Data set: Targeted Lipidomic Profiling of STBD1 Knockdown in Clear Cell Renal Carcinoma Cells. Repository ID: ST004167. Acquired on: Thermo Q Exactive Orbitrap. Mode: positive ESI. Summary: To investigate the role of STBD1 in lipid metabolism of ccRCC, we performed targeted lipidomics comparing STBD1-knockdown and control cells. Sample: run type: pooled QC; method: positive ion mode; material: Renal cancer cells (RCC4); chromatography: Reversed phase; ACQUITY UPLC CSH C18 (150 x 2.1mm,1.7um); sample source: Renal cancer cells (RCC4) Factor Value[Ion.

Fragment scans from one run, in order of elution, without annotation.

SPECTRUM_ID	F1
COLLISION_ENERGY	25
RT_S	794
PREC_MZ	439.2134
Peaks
102.128 | 1000;
88.113 | 304;
315.750 | 66;
79.895 | 62
//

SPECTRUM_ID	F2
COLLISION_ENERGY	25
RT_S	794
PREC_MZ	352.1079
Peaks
102.128 | 1000
//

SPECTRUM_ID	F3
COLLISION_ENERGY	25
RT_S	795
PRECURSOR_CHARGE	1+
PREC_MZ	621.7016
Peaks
548.613 | 1000;
621.704 | 852;
522.593 | 246;
100.113 | 191;
324.326 | 125;
593.630 | 87;
153.136 | 79;
391.904 | 74;
551.955 | 70;
405.418 | 63
//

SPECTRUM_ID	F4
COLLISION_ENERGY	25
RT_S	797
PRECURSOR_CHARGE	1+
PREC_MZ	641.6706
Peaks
548.613 | 1000
//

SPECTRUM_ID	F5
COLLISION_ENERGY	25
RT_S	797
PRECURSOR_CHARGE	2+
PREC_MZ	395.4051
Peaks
386.892 | 1000;
395.405 | 885;
387.394 | 261;
337.850 | 122;
97.480 | 56;
522.597 | 44;
732.748 | 42;
251.187 | 32
//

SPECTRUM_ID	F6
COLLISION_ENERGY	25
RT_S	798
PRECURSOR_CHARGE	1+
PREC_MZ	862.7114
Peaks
862.710 | 1000;
95.857 | 53;
184.075 | 19;
487.939 | 7;
635.633 | 7;
164.804 | 6;
356.726 | 6;
336.938 | 6
//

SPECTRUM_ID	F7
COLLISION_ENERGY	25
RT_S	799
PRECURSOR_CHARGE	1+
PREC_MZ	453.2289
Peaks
102.128 | 1000;
97.481 | 105
//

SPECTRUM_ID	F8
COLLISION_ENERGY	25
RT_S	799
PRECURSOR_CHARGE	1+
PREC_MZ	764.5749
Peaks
102.128 | 1000
//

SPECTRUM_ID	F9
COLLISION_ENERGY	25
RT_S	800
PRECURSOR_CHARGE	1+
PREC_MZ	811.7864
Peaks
811.785 | 1000;
184.074 | 58;
355.699 | 23;
454.935 | 20;
231.737 | 19;
150.061 | 18;
152.948 | 18;
80.935 | 18;
182.959 | 16
//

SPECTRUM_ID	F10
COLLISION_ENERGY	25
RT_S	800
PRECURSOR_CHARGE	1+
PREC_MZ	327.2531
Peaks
327.252 | 1000;
81.071 | 523;
89.060 | 517;
109.102 | 434;
95.086 | 382;
133.086 | 358;
127.112 | 354;
97.102 | 294;
262.156 | 285
//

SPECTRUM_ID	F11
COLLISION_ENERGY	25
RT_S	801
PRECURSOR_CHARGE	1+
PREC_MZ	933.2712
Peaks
749.044 | 1000;
168.986 | 821;
242.863 | 798;
241.193 | 734
//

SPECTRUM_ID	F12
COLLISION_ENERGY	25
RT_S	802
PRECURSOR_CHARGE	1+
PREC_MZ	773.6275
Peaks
773.626 | 1000;
195.100 | 110;
184.074 | 109;
489.358 | 70;
517.385 | 56;
85.959 | 50;
85.954 | 30;
601.518 | 25;
113.873 | 20;
382.394 | 18
//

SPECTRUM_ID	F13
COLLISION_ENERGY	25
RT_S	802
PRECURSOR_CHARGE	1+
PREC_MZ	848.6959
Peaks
848.695 | 1000;
184.073 | 97;
580.374 | 23;
580.290 | 13;
497.823 | 12;
155.899 | 11;
542.488 | 11;
116.158 | 10;
127.989 | 10;
508.854 | 10
//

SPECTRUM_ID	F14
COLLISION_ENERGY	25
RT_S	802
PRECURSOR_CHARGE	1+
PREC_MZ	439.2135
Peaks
102.128 | 1000;
88.113 | 446;
240.092 | 68;
82.903 | 65
//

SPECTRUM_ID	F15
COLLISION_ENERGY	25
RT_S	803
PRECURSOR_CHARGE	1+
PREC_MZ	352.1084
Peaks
102.128 | 1000
//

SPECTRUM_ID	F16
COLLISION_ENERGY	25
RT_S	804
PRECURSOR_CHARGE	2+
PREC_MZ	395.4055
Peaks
386.892 | 1000;
395.406 | 889;
387.394 | 282;
97.481 | 76;
337.849 | 70;
732.740 | 47;
522.597 | 39;
123.092 | 30
//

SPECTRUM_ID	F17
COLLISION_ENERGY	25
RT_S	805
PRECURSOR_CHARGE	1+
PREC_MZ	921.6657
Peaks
836.695 | 1000;
184.074 | 554;
180.978 | 510;
547.362 | 165;
533.344 | 162;
561.377 | 144;
902.036 | 144;
624.812 | 141;
419.314 | 119;
752.757 | 112
//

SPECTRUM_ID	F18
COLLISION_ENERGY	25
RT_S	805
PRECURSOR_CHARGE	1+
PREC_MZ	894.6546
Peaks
836.696 | 1000;
92.966 | 51;
184.074 | 35
//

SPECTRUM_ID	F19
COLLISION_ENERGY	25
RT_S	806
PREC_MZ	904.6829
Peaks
836.695 | 1000;
184.074 | 106;
858.658 | 86;
92.966 | 47;
218.266 | 41;
165.001 | 39;
256.942 | 38;
374.425 | 36;
181.223 | 34;
403.396 | 33
//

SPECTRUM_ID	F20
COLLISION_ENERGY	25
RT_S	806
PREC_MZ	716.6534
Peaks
716.653 | 1000;
133.087 | 21;
432.917 | 16;
393.396 | 15;
128.016 | 14;
275.152 | 14
//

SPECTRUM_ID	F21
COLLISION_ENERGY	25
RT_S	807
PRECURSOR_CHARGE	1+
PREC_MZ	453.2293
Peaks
102.128 | 1000
//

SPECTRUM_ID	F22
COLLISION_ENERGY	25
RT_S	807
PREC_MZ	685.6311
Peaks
685.631 | 1000;
570.551 | 42;
359.032 | 32;
360.032 | 25;
356.071 | 22;
430.090 | 21;
355.073 | 16;
299.065 | 16;
361.028 | 15;
91.059 | 14
//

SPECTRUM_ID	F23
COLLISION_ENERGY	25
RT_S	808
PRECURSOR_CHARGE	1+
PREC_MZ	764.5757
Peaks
102.128 | 1000
//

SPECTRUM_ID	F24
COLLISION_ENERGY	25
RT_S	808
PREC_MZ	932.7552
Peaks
932.753 | 1000;
580.328 | 78;
684.531 | 27;
691.075 | 24;
905.401 | 24;
727.275 | 23;
478.131 | 22;
630.849 | 22
//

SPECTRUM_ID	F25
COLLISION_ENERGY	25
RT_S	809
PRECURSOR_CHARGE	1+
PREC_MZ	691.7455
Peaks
691.744 | 1000;
170.154 | 315;
522.598 | 233;
555.869 | 10
//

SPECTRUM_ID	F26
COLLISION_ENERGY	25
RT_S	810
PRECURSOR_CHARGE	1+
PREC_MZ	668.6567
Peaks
650.643 | 1000;
282.279 | 390;
264.269 | 355;
300.290 | 347;
318.300 | 173;
368.385 | 149;
553.086 | 62;
597.348 | 62;
339.986 | 61
//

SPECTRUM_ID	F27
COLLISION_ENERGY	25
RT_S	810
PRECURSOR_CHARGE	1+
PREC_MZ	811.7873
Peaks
811.785 | 1000;
309.696 | 19;
401.960 | 18;
184.074 | 18;
361.183 | 18;
523.990 | 16;
153.202 | 15;
104.034 | 15;
317.997 | 15
//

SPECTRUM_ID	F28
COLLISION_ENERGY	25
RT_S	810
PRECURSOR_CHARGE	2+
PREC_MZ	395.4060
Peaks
395.405 | 1000;
386.892 | 867;
387.394 | 274;
337.850 | 93;
732.742 | 51;
97.483 | 40;
123.092 | 32;
715.717 | 30;
387.347 | 28;
522.597 | 28
//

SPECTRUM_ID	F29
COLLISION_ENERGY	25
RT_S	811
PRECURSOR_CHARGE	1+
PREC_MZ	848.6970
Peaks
848.695 | 1000;
184.074 | 29;
212.177 | 8;
618.803 | 6;
809.614 | 5
//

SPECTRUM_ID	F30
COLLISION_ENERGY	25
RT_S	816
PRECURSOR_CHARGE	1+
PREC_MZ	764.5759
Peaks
102.128 | 1000;
97.483 | 73
//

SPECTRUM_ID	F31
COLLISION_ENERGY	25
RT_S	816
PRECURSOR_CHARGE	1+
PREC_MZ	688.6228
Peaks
688.623 | 1000;
89.060 | 29;
371.976 | 25;
133.087 | 24;
259.111 | 21;
292.830 | 21;
244.049 | 20;
277.780 | 20;
101.132 | 18
//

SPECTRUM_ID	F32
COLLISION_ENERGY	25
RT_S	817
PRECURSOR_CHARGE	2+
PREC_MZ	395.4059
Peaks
395.406 | 1000;
386.892 | 976;
387.393 | 272;
337.850 | 80;
732.740 | 57;
522.594 | 43;
97.483 | 42;
123.092 | 35
//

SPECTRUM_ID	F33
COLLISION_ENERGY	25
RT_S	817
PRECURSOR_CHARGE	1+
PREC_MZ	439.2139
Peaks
102.128 | 1000;
88.113 | 384;
114.072 | 44;
244.923 | 42
//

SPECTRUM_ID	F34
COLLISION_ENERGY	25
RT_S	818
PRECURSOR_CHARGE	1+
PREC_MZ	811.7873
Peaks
811.785 | 1000;
146.982 | 22;
380.422 | 19;
323.206 | 16;
438.184 | 16;
641.990 | 15;
161.834 | 15
//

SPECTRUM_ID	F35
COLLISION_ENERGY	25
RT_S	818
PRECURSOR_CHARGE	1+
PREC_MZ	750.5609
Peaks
88.113 | 1000;
97.480 | 119;
97.486 | 84;
504.976 | 56;
81.128 | 41;
156.887 | 40;
115.236 | 36
//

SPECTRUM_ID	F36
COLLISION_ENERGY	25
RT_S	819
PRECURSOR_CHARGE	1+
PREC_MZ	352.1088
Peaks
102.128 | 1000;
298.283 | 58;
128.044 | 47;
95.086 | 47;
143.887 | 47
//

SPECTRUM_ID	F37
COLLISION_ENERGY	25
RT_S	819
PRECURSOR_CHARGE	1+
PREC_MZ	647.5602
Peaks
647.557 | 1000;
159.933 | 11;
92.067 | 8;
94.899 | 7
//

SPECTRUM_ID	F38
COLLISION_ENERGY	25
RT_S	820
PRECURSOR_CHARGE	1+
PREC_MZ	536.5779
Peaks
536.577 | 1000;
299.062 | 17;
284.296 | 13;
223.060 | 12;
369.196 | 11;
302.291 | 10;
282.314 | 10;
87.899 | 10;
418.271 | 10
//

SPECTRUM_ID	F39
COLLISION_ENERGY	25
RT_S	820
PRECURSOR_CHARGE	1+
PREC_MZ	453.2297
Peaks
102.128 | 1000;
89.060 | 33
//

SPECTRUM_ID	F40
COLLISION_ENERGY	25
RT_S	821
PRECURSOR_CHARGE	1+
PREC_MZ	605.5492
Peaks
605.549 | 1000;
95.086 | 14;
269.967 | 14;
588.060 | 13;
185.168 | 12
//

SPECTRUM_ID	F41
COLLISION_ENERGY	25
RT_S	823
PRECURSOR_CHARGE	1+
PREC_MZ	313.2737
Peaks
313.273 | 1000;
95.086 | 345;
109.101 | 238;
83.086 | 215;
108.074 | 179;
271.227 | 172;
85.102 | 167;
307.719 | 161;
188.991 | 154;
243.839 | 145
//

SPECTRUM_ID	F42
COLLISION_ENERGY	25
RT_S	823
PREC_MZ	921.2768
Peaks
146.982 | 1000;
167.055 | 792;
355.071 | 787;
239.094 | 708;
359.027 | 703;
547.354 | 671;
419.314 | 610;
184.073 | 507;
91.058 | 497;
369.088 | 430
//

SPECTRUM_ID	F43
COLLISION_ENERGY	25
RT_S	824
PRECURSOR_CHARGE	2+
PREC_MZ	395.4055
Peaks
386.892 | 1000;
395.406 | 973;
387.394 | 308;
337.849 | 79;
522.598 | 58;
732.741 | 42;
97.485 | 37;
358.364 | 30
//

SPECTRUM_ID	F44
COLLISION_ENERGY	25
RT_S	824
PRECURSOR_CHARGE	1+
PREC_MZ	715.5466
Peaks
647.559 | 1000;
90.977 | 136
//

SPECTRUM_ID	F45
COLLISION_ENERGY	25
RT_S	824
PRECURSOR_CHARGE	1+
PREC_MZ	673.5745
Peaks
673.574 | 1000;
97.480 | 30;
97.486 | 22
//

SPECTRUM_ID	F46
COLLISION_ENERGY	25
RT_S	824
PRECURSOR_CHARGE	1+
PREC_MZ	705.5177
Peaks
80.949 | 1000;
647.559 | 160
//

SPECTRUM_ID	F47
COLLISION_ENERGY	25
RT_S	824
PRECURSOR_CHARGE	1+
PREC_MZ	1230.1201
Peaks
647.559 | 1000;
605.549 | 426;
847.622 | 38;
381.401 | 30
//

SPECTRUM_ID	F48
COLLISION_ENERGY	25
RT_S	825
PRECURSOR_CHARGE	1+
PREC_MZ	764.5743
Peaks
102.128 | 1000
//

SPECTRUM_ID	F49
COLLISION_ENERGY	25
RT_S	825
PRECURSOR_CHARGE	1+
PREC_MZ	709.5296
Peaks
341.236 | 1000;
663.521 | 383;
323.226 | 284;
359.246 | 207;
379.253 | 136;
364.253 | 134;
82.946 | 120;
397.263 | 82;
383.283 | 64;
709.530 | 59
//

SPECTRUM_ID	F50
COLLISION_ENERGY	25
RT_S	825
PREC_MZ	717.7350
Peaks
125.108 | 1000;
593.634 | 802;
649.565 | 404;
717.736 | 83;
674.693 | 70;
580.367 | 59;
580.290 | 58;
522.596 | 56;
90.977 | 51;
662.696 | 44
//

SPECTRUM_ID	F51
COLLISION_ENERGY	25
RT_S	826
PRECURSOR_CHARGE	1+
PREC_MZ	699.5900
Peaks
699.590 | 1000;
97.483 | 143;
77.732 | 56;
280.302 | 34;
181.747 | 32
//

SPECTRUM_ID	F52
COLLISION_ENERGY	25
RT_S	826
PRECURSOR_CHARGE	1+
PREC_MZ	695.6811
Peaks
695.683 | 1000;
412.191 | 33;
396.055 | 31;
194.217 | 28;
549.625 | 26
//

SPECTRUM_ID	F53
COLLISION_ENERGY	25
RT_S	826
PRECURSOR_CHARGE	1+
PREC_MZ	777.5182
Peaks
391.213 | 1000;
731.510 | 790;
184.073 | 447;
647.559 | 445;
363.287 | 382;
465.248 | 193;
673.361 | 192;
396.772 | 190;
526.256 | 190;
605.899 | 179
//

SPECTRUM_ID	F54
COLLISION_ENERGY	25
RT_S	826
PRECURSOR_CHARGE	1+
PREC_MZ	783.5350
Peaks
647.559 | 1000;
90.977 | 260;
715.423 | 250;
146.981 | 180;
158.953 | 171;
129.011 | 166;
439.176 | 163;
146.102 | 147
//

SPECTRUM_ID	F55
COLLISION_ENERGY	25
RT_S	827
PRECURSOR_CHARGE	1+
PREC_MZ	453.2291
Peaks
102.128 | 1000;
184.012 | 38;
434.915 | 35;
390.805 | 33
//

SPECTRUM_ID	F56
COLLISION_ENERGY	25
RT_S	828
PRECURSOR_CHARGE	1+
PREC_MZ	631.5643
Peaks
631.565 | 1000;
410.889 | 31;
419.061 | 31;
127.985 | 27;
205.174 | 27
//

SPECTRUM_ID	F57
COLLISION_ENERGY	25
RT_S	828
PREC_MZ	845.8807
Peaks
845.879 | 1000;
306.279 | 177;
522.598 | 169;
184.074 | 137;
324.290 | 102;
93.987 | 63;
580.258 | 27;
580.345 | 27;
93.980 | 22;
827.871 | 16
//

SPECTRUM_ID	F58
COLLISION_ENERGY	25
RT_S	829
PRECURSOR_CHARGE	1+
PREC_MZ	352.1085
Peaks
102.128 | 1000;
282.955 | 55;
187.849 | 50;
225.764 | 48;
185.023 | 47
//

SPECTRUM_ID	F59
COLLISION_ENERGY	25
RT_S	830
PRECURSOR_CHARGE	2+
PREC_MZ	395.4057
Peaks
395.406 | 1000;
386.892 | 980;
387.394 | 300;
337.850 | 107;
732.739 | 71;
97.481 | 44;
123.092 | 42;
522.596 | 39;
733.752 | 34;
372.876 | 31
//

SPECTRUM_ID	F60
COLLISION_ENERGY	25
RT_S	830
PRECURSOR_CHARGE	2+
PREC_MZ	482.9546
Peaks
825.765 | 1000;
140.144 | 636;
482.954 | 407;
826.767 | 263;
91.752 | 58;
426.394 | 45;
413.387 | 42
//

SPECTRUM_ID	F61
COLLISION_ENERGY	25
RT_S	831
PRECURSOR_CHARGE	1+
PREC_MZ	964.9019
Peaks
964.901 | 1000;
140.144 | 441;
825.764 | 377;
851.780 | 24;
401.079 | 20;
419.910 | 20;
276.942 | 18;
489.414 | 17
//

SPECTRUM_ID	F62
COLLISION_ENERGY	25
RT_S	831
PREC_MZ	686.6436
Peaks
686.641 | 1000;
288.923 | 70;
359.031 | 36;
364.792 | 31;
220.099 | 28
//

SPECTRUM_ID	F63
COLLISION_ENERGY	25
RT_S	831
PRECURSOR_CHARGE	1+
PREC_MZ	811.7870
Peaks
811.786 | 1000;
184.074 | 33;
240.134 | 23;
607.105 | 18
//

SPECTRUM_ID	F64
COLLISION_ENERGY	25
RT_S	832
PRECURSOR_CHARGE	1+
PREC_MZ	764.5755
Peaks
102.128 | 1000
//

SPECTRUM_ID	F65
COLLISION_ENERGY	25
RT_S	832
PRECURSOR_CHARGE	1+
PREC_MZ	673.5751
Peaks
673.571 | 1000;
332.221 | 115;
301.202 | 110;
376.855 | 102;
531.138 | 95;
150.947 | 88
//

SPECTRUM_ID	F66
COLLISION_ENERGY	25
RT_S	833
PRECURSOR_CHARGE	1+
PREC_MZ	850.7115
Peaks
850.711 | 1000;
184.074 | 93;
707.020 | 12;
377.038 | 11;
78.001 | 11;
617.553 | 11;
88.005 | 10
//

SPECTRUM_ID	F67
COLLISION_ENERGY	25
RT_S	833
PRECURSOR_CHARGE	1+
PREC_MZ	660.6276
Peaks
660.626 | 1000;
389.276 | 15;
150.947 | 15;
225.755 | 14
//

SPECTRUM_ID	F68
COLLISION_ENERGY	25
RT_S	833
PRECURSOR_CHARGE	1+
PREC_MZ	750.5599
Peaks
88.113 | 1000;
435.903 | 55;
546.121 | 49;
412.253 | 44;
354.408 | 44;
398.819 | 43;
589.265 | 42;
222.782 | 42;
356.219 | 42
//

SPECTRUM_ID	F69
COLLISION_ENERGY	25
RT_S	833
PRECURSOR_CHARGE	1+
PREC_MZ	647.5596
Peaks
647.557 | 1000;
620.683 | 62;
510.418 | 48;
407.232 | 46;
388.173 | 46
//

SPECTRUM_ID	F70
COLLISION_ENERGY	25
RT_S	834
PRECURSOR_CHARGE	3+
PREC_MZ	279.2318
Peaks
279.233 | 1000;
80.949 | 873;
261.221 | 275;
149.023 | 224;
243.210 | 185;
97.486 | 158;
95.086 | 153;
97.479 | 135;
121.101 | 127;
90.978 | 101
//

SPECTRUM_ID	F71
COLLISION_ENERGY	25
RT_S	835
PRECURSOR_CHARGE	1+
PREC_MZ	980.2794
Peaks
299.062 | 1000;
359.029 | 700;
239.095 | 587;
355.070 | 577;
429.089 | 343;
225.043 | 329;
167.056 | 294;
415.037 | 227;
149.045 | 213;
221.085 | 175
//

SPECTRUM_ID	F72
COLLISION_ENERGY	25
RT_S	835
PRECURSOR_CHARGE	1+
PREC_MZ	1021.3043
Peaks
1017.934 | 1000;
277.043 | 982;
348.805 | 969;
199.973 | 873;
532.127 | 837;
92.054 | 819;
224.218 | 803;
204.016 | 768;
299.000 | 753
//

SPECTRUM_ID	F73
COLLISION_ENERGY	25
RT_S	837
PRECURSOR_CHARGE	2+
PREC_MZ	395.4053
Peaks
395.406 | 1000;
386.892 | 937;
387.394 | 254;
337.850 | 125;
97.485 | 89;
732.742 | 43;
522.594 | 32;
338.351 | 30
//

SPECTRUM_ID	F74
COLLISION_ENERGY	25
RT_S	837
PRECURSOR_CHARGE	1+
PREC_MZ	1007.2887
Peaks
652.070 | 1000;
814.695 | 870;
383.324 | 793;
229.990 | 744;
109.118 | 740;
258.215 | 715;
128.143 | 665;
97.863 | 636
//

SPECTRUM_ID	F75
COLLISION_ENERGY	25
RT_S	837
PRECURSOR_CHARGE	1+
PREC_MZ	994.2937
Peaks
299.062 | 1000;
359.028 | 680;
239.095 | 504;
355.069 | 453;
161.176 | 330;
231.048 | 317;
500.990 | 286;
108.026 | 281;
494.888 | 276
//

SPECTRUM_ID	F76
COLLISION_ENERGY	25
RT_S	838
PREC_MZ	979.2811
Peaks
299.062 | 1000;
359.029 | 706;
239.095 | 621;
355.070 | 569;
429.089 | 355;
167.056 | 312;
225.043 | 298;
415.037 | 212;
91.058 | 208;
221.085 | 137
//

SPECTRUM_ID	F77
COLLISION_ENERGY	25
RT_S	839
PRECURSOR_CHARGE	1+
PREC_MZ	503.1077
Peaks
299.062 | 1000;
151.832 | 333;
167.056 | 326;
260.938 | 323;
179.001 | 312;
369.724 | 308;
456.180 | 281;
249.296 | 263;
225.132 | 261;
89.123 | 248
//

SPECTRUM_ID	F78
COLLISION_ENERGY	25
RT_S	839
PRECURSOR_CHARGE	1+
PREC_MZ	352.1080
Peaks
102.128 | 1000;
97.485 | 68;
82.498 | 53;
159.234 | 50
//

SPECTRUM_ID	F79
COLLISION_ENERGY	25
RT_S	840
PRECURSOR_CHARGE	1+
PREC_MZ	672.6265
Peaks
672.627 | 1000;
168.153 | 5
//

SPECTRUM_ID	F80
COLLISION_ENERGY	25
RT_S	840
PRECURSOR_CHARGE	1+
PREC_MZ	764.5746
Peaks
102.128 | 1000
//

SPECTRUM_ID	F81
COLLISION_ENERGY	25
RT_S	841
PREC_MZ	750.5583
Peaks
88.113 | 1000;
279.866 | 35;
428.338 | 33;
537.709 | 32
//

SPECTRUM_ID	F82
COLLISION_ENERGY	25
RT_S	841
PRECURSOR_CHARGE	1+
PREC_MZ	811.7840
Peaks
811.786 | 1000;
294.890 | 23;
84.038 | 22;
184.074 | 22;
182.869 | 21;
121.008 | 19
//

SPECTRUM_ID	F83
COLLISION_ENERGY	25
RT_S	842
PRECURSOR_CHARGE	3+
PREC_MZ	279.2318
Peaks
279.232 | 1000;
80.948 | 460;
97.480 | 384;
121.102 | 213;
261.223 | 157;
243.211 | 154;
107.086 | 125;
95.086 | 122;
109.102 | 122;
81.071 | 121
//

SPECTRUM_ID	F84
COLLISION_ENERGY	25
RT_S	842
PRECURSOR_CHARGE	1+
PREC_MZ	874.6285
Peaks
874.627 | 1000;
184.073 | 311;
167.980 | 93;
506.261 | 80;
441.238 | 68;
185.077 | 64;
185.990 | 58;
413.338 | 36;
831.586 | 35;
527.347 | 28
//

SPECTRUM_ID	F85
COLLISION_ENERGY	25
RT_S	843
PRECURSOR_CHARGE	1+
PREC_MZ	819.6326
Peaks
184.073 | 1000;
647.485 | 754;
580.266 | 561;
589.439 | 545;
675.521 | 537;
501.234 | 473
//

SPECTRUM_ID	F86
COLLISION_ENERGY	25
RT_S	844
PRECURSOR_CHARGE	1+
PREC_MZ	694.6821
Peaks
264.269 | 1000;
632.635 | 288;
282.280 | 130;
252.269 | 87;
614.622 | 44
//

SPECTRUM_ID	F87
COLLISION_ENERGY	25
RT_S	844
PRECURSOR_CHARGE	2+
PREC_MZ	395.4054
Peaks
395.406 | 1000;
386.892 | 951;
387.394 | 318;
337.849 | 80;
97.479 | 67;
732.743 | 53;
522.597 | 43;
97.486 | 37;
358.365 | 35;
338.352 | 33
//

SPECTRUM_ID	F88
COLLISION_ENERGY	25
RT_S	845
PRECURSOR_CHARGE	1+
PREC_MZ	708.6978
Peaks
607.385 | 1000;
551.332 | 822;
93.037 | 765;
148.863 | 735;
578.317 | 711;
495.265 | 662;
205.021 | 615;
103.084 | 599;
92.007 | 533
//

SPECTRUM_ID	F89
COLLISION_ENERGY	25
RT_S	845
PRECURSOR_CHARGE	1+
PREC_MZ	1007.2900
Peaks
692.872 | 1000;
230.278 | 784;
682.591 | 758;
782.753 | 747;
895.640 | 732;
338.668 | 721;
380.942 | 671;
277.909 | 647;
118.108 | 646;
184.977 | 606
//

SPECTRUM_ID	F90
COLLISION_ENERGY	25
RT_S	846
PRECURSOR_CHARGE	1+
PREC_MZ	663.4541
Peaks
495.266 | 1000;
551.328 | 722;
607.392 | 351;
439.204 | 227;
663.453 | 86;
99.092 | 59;
264.269 | 54;
645.636 | 45;
250.253 | 42;
339.904 | 33
//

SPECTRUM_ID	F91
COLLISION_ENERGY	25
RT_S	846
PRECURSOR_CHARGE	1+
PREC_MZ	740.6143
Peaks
672.627 | 1000;
580.184 | 252;
580.101 | 249;
88.113 | 159;
606.014 | 106;
579.989 | 104;
630.652 | 103;
697.843 | 98;
165.196 | 95
//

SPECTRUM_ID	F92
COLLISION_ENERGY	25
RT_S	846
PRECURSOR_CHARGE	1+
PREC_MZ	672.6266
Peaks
672.627 | 1000;
672.391 | 7;
672.865 | 7;
672.437 | 6
//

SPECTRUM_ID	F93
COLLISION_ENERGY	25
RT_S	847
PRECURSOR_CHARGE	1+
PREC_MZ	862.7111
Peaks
862.710 | 1000;
95.857 | 64;
184.074 | 30;
791.111 | 18;
638.979 | 18;
141.860 | 17;
745.754 | 17;
137.855 | 17;
80.939 | 15
//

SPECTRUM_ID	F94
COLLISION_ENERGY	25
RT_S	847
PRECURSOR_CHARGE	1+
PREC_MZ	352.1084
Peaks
102.128 | 1000
//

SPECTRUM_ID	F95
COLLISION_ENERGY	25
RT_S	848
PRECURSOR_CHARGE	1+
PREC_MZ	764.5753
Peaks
102.128 | 1000
//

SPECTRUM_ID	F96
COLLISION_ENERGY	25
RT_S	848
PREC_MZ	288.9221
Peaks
90.977 | 1000;
220.935 | 438;
97.485 | 151;
195.075 | 39
//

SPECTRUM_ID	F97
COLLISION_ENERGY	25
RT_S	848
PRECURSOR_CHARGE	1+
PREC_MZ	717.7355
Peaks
125.108 | 1000;
593.635 | 991;
674.696 | 167;
717.729 | 143;
84.082 | 73
//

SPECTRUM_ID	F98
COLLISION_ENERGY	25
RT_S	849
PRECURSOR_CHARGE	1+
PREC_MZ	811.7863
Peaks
811.785 | 1000;
146.982 | 24;
595.319 | 22;
184.074 | 21;
390.316 | 20;
348.996 | 19
//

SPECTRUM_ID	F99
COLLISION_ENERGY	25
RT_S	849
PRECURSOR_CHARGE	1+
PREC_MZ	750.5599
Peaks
88.113 | 1000;
580.395 | 88;
580.301 | 83;
604.911 | 40
//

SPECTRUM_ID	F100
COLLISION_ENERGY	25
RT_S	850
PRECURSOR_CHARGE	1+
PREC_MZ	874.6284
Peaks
874.626 | 1000;
184.073 | 450;
185.077 | 139;
167.980 | 99;
506.263 | 94;
689.643 | 84;
185.990 | 47;
441.239 | 39;
480.395 | 38
//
